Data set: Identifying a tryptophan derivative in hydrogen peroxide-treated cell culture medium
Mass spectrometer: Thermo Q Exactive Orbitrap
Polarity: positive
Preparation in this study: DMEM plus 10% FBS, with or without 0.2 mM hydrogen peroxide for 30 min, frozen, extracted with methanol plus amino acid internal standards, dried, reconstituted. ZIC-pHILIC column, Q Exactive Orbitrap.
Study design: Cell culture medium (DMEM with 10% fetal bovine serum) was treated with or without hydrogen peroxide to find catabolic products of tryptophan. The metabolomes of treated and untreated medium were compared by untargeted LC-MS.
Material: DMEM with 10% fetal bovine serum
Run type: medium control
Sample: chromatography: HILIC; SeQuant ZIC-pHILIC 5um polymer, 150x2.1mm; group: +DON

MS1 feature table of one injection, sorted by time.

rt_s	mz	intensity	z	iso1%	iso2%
14	168.123	4.2e4	-	-	-
14	129.066	3.6e4	-	-	-
14	107.967	3.6e4	-	-	-
14	97.040	3.4e4	-	-	-
14	216.159	3.3e4	-	-	-
14	538.161	2.4e4	-	-	-
14	195.137	2.1e4	-	-	-
15	202.143	1.5e5	1	9	-
15	167.106	1.1e5	-	-	-
15	228.231	6.8e4	-	-	-
15	185.117	6.4e4	-	-	-
15	213.159	3.1e4	-	-	-
15	213.148	2.8e4	-	-	-
17	123.055	1.4e5	-	-	-
17	153.091	3.3e4	-	-	-
17	199.132	2.2e4	-	-	-
18	536.164	8.5e4	1	38	-
18	188.127	2.6e4	-	-	-
18	171.101	2.1e4	-	-	-
19	95.086	3.2e4	-	-	-
19	202.179	2.9e4	-	-	-
19	186.185	2.7e4	-	-	-
19	185.153	2.2e4	-	-	-
21	320.242	3.9e4	-	-	-
21	97.065	3.2e4	-	-	-
21	303.216	2.7e4	-	-	-
22	74.109	3.6e4	-	-	-
22	83.075	2.3e4	-	-	-
24	163.133	1.9e5	-	-	-
24	364.268	3.3e4	-	-	-
24	109.101	2.4e4	-	-	-
25	102.055	6.4e4	-	-	-
25	84.045	3.8e4	-	-	-
25	405.198	3.5e4	-	-	-
25	329.004	2.4e4	-	-	-
25	212.040	2.3e4	-	-	-
26	234.917	3.1e4	-	-	-
27	135.117	4.4e4	-	-	-
27	299.109	4.3e4	-	-	-
29	212.038	3.5e4	-	-	-
29	180.159	3.2e4	-	-	-
29	199.169	3.1e4	-	-	-
29	212.032	2.7e4	-	-	-
36	187.126	5.3e4	-	-	-
38	85.040	3.8e4	-	-	-
38	662.499	3.4e4	-	-	-
38	292.074	3.4e4	-	-	-
38	327.007	2.4e4	-	-	-
44	318.111	2.2e4	-	-	-
46	261.120	3.3e4	-	-	-
46	94.046	2.5e4	-	-	-
48	319.095	2.1e4	-	-	-
51	241.154	3.7e4	-	-	-
51	212.150	3.7e4	-	-	-
52	304.247	3.2e4	-	-	-
54	81.045	5.1e4	-	-	-
54	100.040	2.4e4	-	-	-
55	74.085	2.4e4	-	-	-
60	122.071	1.3e5	-	-	-
60	137.082	9.0e4	-	-	-
60	149.082	4.4e4	-	-	-
60	151.098	4.2e4	-	-	-
60	123.067	4.2e4	-	-	-
60	179.092	3.3e4	-	-	-
60	148.087	3.1e4	-	-	-
60	193.108	3.1e4	-	-	-
60	164.093	3.0e4	-	-	-
60	108.056	2.8e4	-	-	-
60	186.123	2.7e4	-	-	-
60	141.077	2.4e4	-	-	-
60	175.097	2.2e4	-	-	-
68	105.074	2.1e4	-	-	-
71	193.094	6.7e4	-	-	-
71	190.107	5.5e4	-	-	-
72	139.050	6.6e4	-	-	-
73	145.013	2.1e4	-	-	-
74	85.077	8.4e4	-	-	-
76	212.040	2.9e4	-	-	-
77	256.058	4.1e4	-	-	-
89	194.153	5.1e4	1	14	-
94	235.912	4.2e4	-	-	-
96	233.914	4.8e4	-	-	-
102	212.151	3.9e4	-	-	-
102	212.040	3.4e4	-	-	-
112	99.056	1.9e5	1	4	-
115	74.109	2.1e4	-	-	-
121	164.981	2.4e4	-	-	-
121	240.142	2.3e4	-	-	-
123	400.886	4.7e4	-	-	-
123	159.157	3.6e4	-	-	-
124	141.051	3.0e4	-	-	-
124	144.950	2.1e4	-	-	-
124	137.984	2.1e4	-	-	-
125	144.927	8.2e4	-	-	-
125	295.209	2.7e4	-	-	-
125	256.107	2.5e4	-	-	-
127	139.018	2.0e5	-	-	-
127	164.067	1.1e5	-	-	-
127	97.992	6.4e4	-	-	-
127	151.098	3.4e4	-	-	-
128	74.108	2.4e4	-	-	-
128	145.013	2.2e4	-	-	-
129	123.040	1.1e5	1	13	-
129	145.985	5.8e4	-	-	-
129	322.909	3.0e4	-	-	-
132	112.087	2.7e5	1	3	-
132	84.056	1.9e5	-	-	-
132	140.082	1.7e5	-	-	-
132	137.082	9.0e4	-	-	-
132	136.087	5.7e4	-	-	-
132	166.097	4.8e4	-	-	-
132	87.056	3.8e4	-	-	-
132	117.066	3.3e4	-	-	-
132	151.098	3.1e4	-	-	-
132	156.076	2.4e4	-	-	-
132	155.092	2.1e4	-	-	-
133	396.915	3.0e4	-	-	-
135	162.984	5.1e4	-	-	-
135	168.946	4.7e4	-	-	-
135	127.073	3.5e4	-	-	-
135	213.073	2.1e4	-	-	-
140	78.956	3.1e4	-	-	-
146	250.050	9.6e4	-	-	-
148	172.116	5.4e4	-	-	-
148	160.096	2.5e4	-	-	-
149	214.090	2.7e5	-	-	-
149	239.138	1.9e5	-	-	-
149	212.149	6.5e4	-	-	-
150	213.095	2.6e4	-	-	-
152	212.038	7.0e4	-	-	-
153	339.288	1.3e5	1	28	-
153	838.557	1.1e5	1	51	-
153	347.225	8.8e4	-	-	-
153	412.304	6.4e4	2	73	-
153	212.152	6.0e4	-	-	-
153	194.084	5.9e4	-	-	-
153	884.541	5.8e4	1	84	-
153	324.620	5.3e4	-	-	-
153	466.227	4.3e4	-	-	-
155	362.986	1.6e5	2	53	-
155	369.351	1.3e5	-	-	-
155	627.534	1.3e5	-	-	-
155	483.645	1.1e5	3	69	-
155	532.354	1.0e5	-	-	-
155	324.419	8.9e4	-	-	-
155	405.523	7.9e4	-	-	-
155	376.814	7.4e4	-	-	-
155	434.031	6.9e4	-	-	-
155	646.612	6.4e4	-	-	-
155	433.780	5.6e4	2	85	-
155	427.598	5.5e4	-	-	-
155	426.320	5.4e4	-	-	-
155	658.597	5.4e4	-	-	-
155	405.774	4.8e4	-	-	-
155	336.594	4.7e4	-	-	-
155	812.542	4.2e4	-	-	-
155	620.597	3.6e4	-	-	-
155	876.558	3.3e4	-	-	-
156	648.628	1.7e5	1	53	-
156	363.236	1.6e5	-	-	-
156	389.252	1.2e5	3	63	-
156	682.361	1.1e5	-	-	-
156	334.478	9.2e4	-	-	-
156	568.456	8.7e4	-	-	-
156	798.633	8.4e4	-	-	-
156	445.635	7.4e4	3	71	-
156	424.749	6.9e4	-	-	-
156	503.885	6.5e4	-	-	-
156	347.426	6.0e4	-	-	-
156	662.571	5.9e4	-	-	-
156	68.800	5.7e4	-	-	-
156	212.039	5.3e4	-	-	-
156	670.466	5.3e4	-	-	-
156	601.383	5.3e4	-	-	-
156	902.573	4.8e4	-	-	-
158	362.297	2.8e5	2	46	-
158	566.550	2.4e5	1	44	-
158	663.452	2.2e5	1	57	-
158	702.212	2.0e5	3	75	-
158	448.217	1.8e5	-	-	-
158	628.194	1.4e5	1	57	42
158	487.296	1.3e5	-	-	-
158	355.225	1.1e5	-	-	-
158	776.230	1.0e5	-	-	-
158	818.604	9.9e4	1	61	-
158	703.212	9.6e4	-	-	-
158	642.435	8.0e4	-	-	-
158	638.571	7.2e4	-	-	-
158	447.346	6.7e4	-	-	-
158	740.521	6.3e4	-	-	-
158	290.791	6.3e4	-	-	-
158	660.555	4.9e4	-	-	-
160	774.636	2.6e5	1	42	-
160	834.599	2.4e5	1	58	-
160	294.860	2.3e5	3	63	-
160	768.554	2.3e5	1	52	-
160	720.552	2.1e5	1	56	-
160	774.599	2.1e5	1	55	-
160	836.615	2.0e5	1	61	29
160	742.573	2.0e5	1	49	-
